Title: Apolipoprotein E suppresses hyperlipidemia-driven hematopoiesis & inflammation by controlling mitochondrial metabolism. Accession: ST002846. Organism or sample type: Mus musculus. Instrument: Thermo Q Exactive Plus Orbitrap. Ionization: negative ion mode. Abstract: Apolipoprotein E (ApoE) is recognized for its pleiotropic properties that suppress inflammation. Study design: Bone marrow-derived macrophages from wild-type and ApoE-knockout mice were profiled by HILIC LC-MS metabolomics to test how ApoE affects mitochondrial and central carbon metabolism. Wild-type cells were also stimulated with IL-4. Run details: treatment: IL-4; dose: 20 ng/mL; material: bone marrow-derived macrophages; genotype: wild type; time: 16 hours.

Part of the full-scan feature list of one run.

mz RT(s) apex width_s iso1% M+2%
305.0834 606 2.4e5 44 - -
226.0282 606 1.9e5 15 - -
468.7531 606 1.6e5 11 - -
70.4515 606 1.4e5 13 - -
131.0351 607 6.4e5 10 - -
157.1234 607 2.8e5 20 - -
198.0498 607 2.7e5 16 - -
222.6768 609 2.9e5 46 - -
322.9956 609 2.6e5 51 - -
266.0786 609 1.2e5 20 - -
141.0373 611 1.3e6 11 - -
308.0990 611 7.4e5 10 - -
197.0489 611 1.9e5 26 - -
220.0831 611 1.6e5 8 - -
733.0163 611 1.5e5 24 - -
141.0297 612 7.8e5 28 - -
140.2413 612 5.0e5 8 - -
390.1026 612 3.4e5 11 - -
129.0197 612 2.9e5 8 - -
785.5238 612 2.8e5 15 - -
101.0244 612 2.3e5 29 - -
662.0132 612 2.1e5 11 - -
206.0050 612 1.7e5 13 - -
304.9902 612 1.7e5 13 - -
82.0034 615 4.9e5 20 - -
94.9906 615 1.7e5 20 - -
252.0468 617 1.2e6 15 - -
484.0406 617 1.1e6 13 - -
238.0310 617 1.0e6 13 - -
580.0606 617 9.4e5 11 - -
566.0450 617 7.5e5 11 - -
140.6736 617 4.8e5 33 - -
881.0566 617 2.8e5 20 - -
111.0201 617 1.8e5 81 - -
386.9360 617 1.1e5 16 - -
498.0563 619 1.0e6 13 16 -
662.0646 619 6.8e5 13 - -
648.0493 619 6.4e5 11 - -
305.2269 619 3.0e5 31 - -
198.0752 619 2.4e5 99 - -
387.3167 619 2.0e5 11 - -
812.0570 619 2.0e5 7 - -
826.0729 619 1.9e5 10 - -
116.0255 619 1.3e5 18 - -
550.9760 619 1.2e5 11 - -
744.0691 620 5.1e5 11 - -
730.0542 620 5.1e5 11 - -
305.1702 620 3.5e5 36 - -
387.0607 620 2.9e5 8 - -
140.9870 620 2.8e5 59 - -
71.0139 620 1.2e5 23 - -
145.0511 622 4.0e5 7 - -
401.1308 622 2.8e5 10 - -
239.0775 622 2.1e5 8 - -
97.0265 622 2.0e5 20 - -
156.0014 622 1.8e5 26 - -
442.1574 622 1.8e5 13 - -
128.0047 622 1.6e5 15 - -
140.2393 624 7.2e5 13 - -
82.0034 624 5.0e5 13 - -
167.0329 624 2.6e5 8 - -
141.0424 624 2.3e5 18 - -
75.0089 624 1.4e5 16 - -
140.9958 625 8.6e5 13 - -
141.0309 625 6.9e5 18 - -
131.0907 625 2.6e5 67 - -
249.0471 625 2.6e5 10 - -
197.0070 625 2.0e5 7 - -
313.1134 627 1.0e6 10 - -
883.0965 627 4.5e5 15 - -
305.2193 627 3.3e5 24 - -
184.0592 627 2.9e5 11 - -
413.0542 627 2.6e5 10 - -
226.0279 627 2.5e5 46 - -
232.9791 627 2.2e5 83 - -
489.0490 627 1.9e5 13 - -
641.1284 627 1.9e5 10 - -
653.0563 627 1.6e5 10 - -
180.0381 627 1.4e5 15 - -
801.0925 629 1.2e6 13 - -
562.1279 629 1.1e6 13 20 -
644.1321 629 8.5e5 13 - -
726.1369 629 6.0e5 10 - -
109.0409 629 5.2e5 11 - -
758.0698 629 4.2e5 11 - -
203.0207 629 4.0e5 11 - -
840.0739 629 3.2e5 13 - -
331.0503 629 2.8e5 11 - -
477.1198 629 2.8e5 8 - -
223.0576 629 2.4e5 51 - -
395.1168 629 2.3e5 7 - -
445.1874 629 2.0e5 62 - -
141.7871 629 1.7e5 18 - -
808.1412 630 2.7e5 11 - -
146.0590 630 2.6e5 8 - -
242.0801 632 6.7e5 11 - -
140.9821 632 3.5e5 64 - -
241.0306 632 3.1e5 24 - -
304.4741 632 2.6e5 21 - -
223.0384 632 2.6e5 33 - -
197.0489 632 2.3e5 26 - -
367.0278 632 1.7e5 10 - -
141.0295 633 7.3e5 59 - -
223.1471 633 4.1e5 16 - -
103.0038 633 1.6e5 8 - -
70.4515 633 1.1e5 13 - -
195.0514 635 5.0e5 10 - -
235.0202 635 3.3e5 7 - -
386.7411 635 2.9e5 109 - -
267.0907 635 2.8e5 21 - -
136.9918 635 1.9e5 10 - -
591.0275 635 1.7e5 10 - -
467.0144 637 1.2e6 10 - -
131.0351 637 1.0e6 8 - -
549.0164 637 7.4e5 10 - -
236.0654 637 7.1e5 20 - -
631.0232 637 6.8e5 8 47 -
713.0279 637 6.7e5 10 - -
73.0297 637 6.3e5 15 - -
514.0515 637 5.0e5 13 - -
141.0527 637 3.6e5 60 - -
673.0321 637 3.5e5 8 - -
795.0318 637 3.5e5 8 81 -
213.0385 637 2.7e5 8 - -
222.6761 637 2.3e5 15 - -
68.0142 637 1.7e5 49 - -
268.0416 638 5.8e5 15 - -
141.3624 638 5.1e5 36 - -
139.0015 638 3.3e5 7 - -
222.9827 638 2.4e5 64 - -
350.0453 640 6.5e5 15 - -
432.0486 640 5.7e5 15 - -
744.5194 640 2.4e5 13 - -
609.9978 640 1.6e5 11 - -
140.6738 642 4.4e5 13 - -
596.0554 642 2.9e5 20 - -
281.9825 642 2.4e5 29 - -
131.0464 642 2.3e5 15 - -
82.0034 643 5.8e5 23 - -
826.0232 643 5.2e5 18 - -
223.0017 643 2.5e5 15 - -
70.4513 643 1.2e5 13 - -
692.9963 645 1.8e5 20 - -
140.9993 646 1.3e6 8 - -
223.0317 646 1.3e6 152 60 -
223.1114 646 4.1e5 41 - -
470.0884 646 2.3e5 36 - -
773.0035 646 2.1e5 26 - -
511.0176 646 1.9e5 20 - -
92.0256 646 1.9e5 49 - -
467.9687 646 1.7e5 21 - -
101.0244 646 1.7e5 21 - -
141.0378 648 1.0e6 10 - -
706.0722 648 4.5e5 10 - -
140.9917 648 2.8e5 16 - -
691.1913 648 1.9e5 52 - -
386.7347 648 1.7e5 15 - -
552.3796 648 1.6e5 8 - -
70.4512 648 1.4e5 26 - -
460.0584 650 1.1e6 15 13 -
542.0614 650 7.9e5 11 - -
76.2577 650 4.5e5 47 - -
304.8813 650 3.6e5 65 - -
662.0158 650 2.7e5 21 - -
386.8237 650 2.5e5 44 - -
764.0333 650 2.2e5 20 - -
161.0456 650 2.2e5 26 - -
739.0039 650 1.8e5 34 - -
468.7584 650 1.6e5 39 - -
378.0558 651 1.1e6 11 17 -
141.7991 651 8.5e5 13 - -
127.9966 651 8.3e5 153 - -
140.2413 651 7.9e5 20 - -
624.0673 651 5.9e5 15 - -
768.0273 651 3.4e5 42 - -
657.0000 651 3.4e5 21 - -
686.0227 651 3.2e5 42 - -
788.0753 651 2.8e5 10 - -
174.0412 651 2.3e5 10 - -
718.0504 651 2.2e5 47 - -
593.0226 651 2.0e5 26 - -
141.3666 653 3.9e5 13 - -
147.0300 653 3.4e5 8 - -
363.9859 653 2.6e5 13 - -
141.8434 653 1.8e5 11 - -
387.0007 655 8.9e5 68 - -
223.1462 655 5.1e5 29 - -
645.0196 655 2.8e5 38 - -
223.0056 656 4.8e5 52 - -
387.3171 656 3.3e5 36 - -
785.5236 656 3.1e5 24 - -
253.0311 656 2.4e5 33 - -
574.9954 656 2.3e5 59 - -
156.0014 656 2.2e5 20 - -
180.0420 656 2.2e5 13 - -
469.4151 656 2.0e5 31 - -
88.5640 656 2.0e5 15 - -
879.5541 658 6.0e5 28 - -
757.0500 658 4.5e5 47 - -
387.2346 658 2.5e5 75 - -
305.0571 658 1.8e5 20 - -
116.0355 658 1.1e5 18 - -
140.9984 660 1.3e6 29 - -
141.0372 660 9.7e5 8 - -
82.0035 660 5.5e5 13 - -
386.8173 660 1.9e5 11 - -
305.0851 660 1.8e5 36 - -
223.0349 661 5.2e5 127 - -
305.2262 661 4.4e5 39 - -
427.0194 661 3.8e5 52 - -
241.0307 661 2.8e5 8 - -
821.0082 661 2.0e5 49 - -
181.0096 661 1.8e5 44 - -
728.5492 663 8.5e5 15 - -
851.5569 663 6.6e5 11 77 -
140.2476 663 5.0e5 20 - -
770.0541 663 4.4e5 16 - -
141.3659 663 2.6e5 24 - -
140.2376 663 2.1e5 15 - -
120.0167 663 1.9e5 46 - -
770.5547 663 1.5e5 10 - -
89.0441 663 1.3e5 6 - -
810.5523 664 7.0e5 16 - -
687.5480 664 5.4e5 13 50 -
523.0511 664 2.9e5 7 - -
306.0769 664 2.3e5 11 - -
64.2296 664 1.2e5 7 - -
140.2444 666 6.4e5 24 - -
141.0782 666 6.0e5 8 - -
141.7965 666 5.7e5 33 - -
646.5448 666 4.3e5 13 - -
141.0402 666 3.3e5 42 - -
605.0547 666 3.0e5 8 - -
102.0560 666 3.0e5 15 - -
687.0620 666 2.9e5 7 - -
769.0661 666 2.9e5 8 - -
441.0488 666 2.7e5 7 - -
359.0459 666 2.7e5 8 - -
824.0584 668 1.2e6 11 32 -
769.5524 668 9.4e5 15 - -
729.0503 668 3.4e5 11 - -
387.2284 668 2.3e5 13 - -
223.0580 668 2.1e5 29 - -
304.8237 669 4.4e5 31 - -
811.0552 669 4.2e5 15 - -
511.0184 669 1.3e5 20 - -
75.0090 669 1.0e5 13 - -
140.9967 671 9.0e5 11 - -
141.7927 671 5.1e5 18 - -
222.8954 671 4.4e5 83 - -
569.0074 671 1.3e5 16 - -
715.5449 673 6.8e5 13 - -
304.8769 673 3.7e5 23 - -
222.9303 673 3.4e5 8 - -
850.0322 673 3.1e5 11 - -
140.6112 673 2.4e5 42 - -
226.0280 673 1.9e5 16 - -
223.3672 674 1.0e6 11 - -
305.5784 674 9.3e5 11 - -
387.8200 674 7.0e5 11 - -
141.7998 674 5.9e5 23 - -
82.0035 674 5.8e5 15 - -
140.6702 674 4.8e5 57 - -
304.4744 674 4.0e5 13 - -
222.6771 674 3.9e5 15 - -
387.0606 674 3.8e5 47 - -
470.0883 674 3.5e5 7 - -
140.2494 674 3.3e5 15 - -
61.3397 674 1.9e5 8 - -
468.6470 674 1.8e5 23 - -
222.6717 676 5.5e5 13 - -
345.0165 676 5.0e5 44 - -
263.0129 676 3.2e5 52 - -
604.0154 676 2.6e5 18 - -
281.9826 676 1.8e5 10 - -
322.0011 676 1.6e5 11 - -
390.0347 677 5.6e5 67 - -
305.0000 677 4.6e5 46 - -
386.9933 677 3.9e5 18 - -
509.0223 677 2.8e5 47 - -
809.0271 677 2.6e5 31 - -
744.5202 677 2.5e5 15 - -
813.0214 677 2.3e5 15 - -
650.0165 677 2.3e5 13 - -
739.0040 677 2.2e5 13 - -
639.5363 677 2.0e5 10 - -
142.3043 677 1.3e5 15 - -
680.5396 679 5.2e5 8 - -
721.5418 679 3.8e5 8 - -
305.1695 679 3.1e5 13 - -
140.6745 679 2.8e5 31 - -
363.9862 679 1.9e5 11 - -
401.1311 679 1.8e5 16 - -
410.9882 679 1.4e5 18 - -
236.9994 681 1.0e6 13 - -
321.0809 681 7.4e5 10 - -
810.0432 681 6.2e5 7 - -
762.5455 681 5.9e5 7 53 -
401.0064 681 3.6e5 10 - -
483.0091 681 3.3e5 8 - -
125.0435 681 2.1e5 10 - -
222.9325 681 2.0e5 10 - -
140.9865 681 1.9e5 13 - -
222.0624 681 1.3e5 10 - -
112.0518 682 1.3e6 91 - -
319.0029 682 6.3e5 8 - -
141.0025 682 3.0e5 11 - -
91.0304 682 2.4e5 23 - -
741.0325 682 1.7e5 7 - -
403.0842 682 1.6e5 11 - -
154.0122 684 1.3e6 10 - -
413.0173 684 6.2e5 8 - -
495.0202 684 5.0e5 5 - -
211.9710 684 3.8e5 10 - -
577.0251 684 3.4e5 7 - -
85.0299 684 2.9e5 18 - -
114.0198 684 2.4e5 8 - -
293.9742 684 1.8e5 8 - -
497.9990 684 1.4e5 8 - -
132.0720 684 1.4e5 8 - -
131.9900 684 1.2e5 7 - -
375.9778 684 1.2e5 8 - -
117.9760 684 9.6e4 33 - -
331.0141 686 8.2e5 7 - -
309.0322 686 8.2e5 8 - -
287.0500 686 7.4e5 7 - -
115.0037 686 4.8e5 10 - -
120.0167 686 4.1e5 21 - -
333.9928 686 3.4e5 10 - -
189.9889 686 2.5e5 12 - -
415.9964 686 2.1e5 8 - -
133.0276 686 1.8e5 8 - -
141.7879 686 1.0e5 8 - -
198.0752 686 9.8e4 12 - -
214.0482 686 7.5e4 12 - -
240.9924 686 6.3e4 30 - -
215.0149 687 8.9e5 31 - -
241.0307 687 8.6e5 21 - -
215.0327 687 6.5e5 15 22 36
267.0907 687 6.2e5 21 14 -
141.0371 687 4.4e5 38 - -
251.9894 687 3.4e5 10 - -
295.0860 687 3.3e5 13 - -
307.0678 687 2.7e5 13 - -
367.0895 687 2.5e5 15 - -
297.1016 687 2.5e5 13 - -
181.0351 687 2.4e5 25 - -
144.0671 687 2.3e5 20 - -
422.1495 687 2.1e5 17 - -
445.1877 687 1.8e5 78 - -
395.1501 687 1.7e5 20 - -
133.0510 687 1.6e5 15 - -
310.1411 687 1.3e5 18 - -
201.0382 687 1.2e5 12 - -
339.1126 687 1.2e5 8 - -
126.0562 687 1.2e5 18 - -
123.0120 687 8.2e4 18 - -
160.0616 689 6.1e5 10 - -
197.0489 689 4.3e5 25 - -
281.0521 689 2.5e5 13 - -
250.0935 689 2.2e5 12 - -
343.0446 689 2.1e5 10 - -
385.1000 689 2.0e5 10 - -
332.0967 689 1.8e5 10 - -
283.0858 689 1.5e5 15 - -
248.0332 689 1.5e5 10 - -
324.1126 689 1.5e5 17 - -
264.1091 689 1.3e5 13 - -
159.0666 689 1.3e5 20 - -
241.1197 689 1.2e5 8 - -
177.0407 689 1.1e5 17 - -
247.9711 689 1.0e5 15 - -
415.1038 689 1.0e5 8 - -
323.1173 689 1.0e5 15 - -
299.0628 689 9.6e4 10 - -
272.0541 689 8.4e4 7 - -
327.1124 689 7.9e4 8 - -
345.0417 689 6.6e4 15 - -
362.1283 689 6.4e4 8 - -
380.1394 689 5.2e4 13 - -
308.0992 691 1.0e6 12 20 -
140.9703 691 5.1e5 10 - -
376.1023 691 4.2e5 12 - -
180.0380 691 3.3e5 28 - -
351.1123 691 2.3e5 17 - -
82.0035 691 2.3e5 13 - -
390.1027 691 2.1e5 10 - -
163.0249 691 2.0e5 15 - -
89.0441 691 2.0e5 64 - -
303.0352 691 1.8e5 13 - -
201.0204 691 1.7e5 13 - -
330.0812 691 1.6e5 8 - -
140.6725 691 1.6e5 15 - -
200.0544 691 1.4e5 18 - -
264.0468 691 1.2e5 12 - -
421.0766 691 1.1e5 10 - -
119.0306 691 8.2e4 22 - -
244.0650 691 6.6e4 17 - -
242.1036 691 6.5e4 13 - -
325.0968 691 6.1e4 17 - -
